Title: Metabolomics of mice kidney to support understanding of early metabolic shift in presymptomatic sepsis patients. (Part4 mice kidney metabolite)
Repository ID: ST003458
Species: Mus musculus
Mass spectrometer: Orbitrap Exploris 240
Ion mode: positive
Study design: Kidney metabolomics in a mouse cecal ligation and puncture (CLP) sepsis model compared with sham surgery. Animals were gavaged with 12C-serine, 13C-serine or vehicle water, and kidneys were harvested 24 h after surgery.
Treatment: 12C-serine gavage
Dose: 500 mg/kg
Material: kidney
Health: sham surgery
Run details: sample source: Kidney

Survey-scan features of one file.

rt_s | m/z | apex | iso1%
307 | 152.057 | 1.0e6 | -
307 | 306.081 | 3.4e5 | -
307 | 488.235 | 3.3e5 | 21
307 | 331.234 | 3.1e5 | -
307 | 199.180 | 2.7e5 | -
307 | 403.085 | 2.2e5 | -
307 | 490.599 | 2.0e5 | 61
308 | 189.123 | 1.5e6 | -
308 | 284.124 | 7.1e5 | 12
308 | 302.135 | 6.9e5 | 13
308 | 331.198 | 5.3e5 | -
308 | 342.127 | 4.9e5 | -
308 | 225.121 | 4.2e5 | -
308 | 320.145 | 3.2e5 | -
308 | 290.171 | 3.2e5 | -
308 | 267.098 | 2.5e5 | -
308 | 332.182 | 2.5e5 | -
309 | 430.230 | 6.1e5 | 19
309 | 529.309 | 3.8e5 | -
309 | 494.746 | 2.2e5 | 85
309 | 478.244 | 2.1e5 | -
309 | 89.060 | 1.2e6 | 5
309 | 409.220 | 9.4e5 | -
309 | 280.129 | 9.1e5 | -
309 | 353.553 | 5.6e5 | 56
309 | 529.825 | 4.7e5 | 39
309 | 588.310 | 4.0e5 | -
309 | 241.118 | 3.8e5 | -
309 | 173.078 | 3.5e5 | -
309 | 187.144 | 2.4e5 | -
309 | 133.086 | 2.4e5 | -
309 | 258.145 | 2.3e5 | -
309 | 168.123 | 2.3e5 | -
309 | 246.145 | 2.2e5 | -
309 | 239.103 | 1.9e5 | -
310 | 346.091 | 4.0e5 | -
310 | 265.182 | 3.7e5 | -
310 | 296.124 | 3.2e5 | -
310 | 245.113 | 2.5e5 | -
310 | 240.134 | 2.4e5 | -
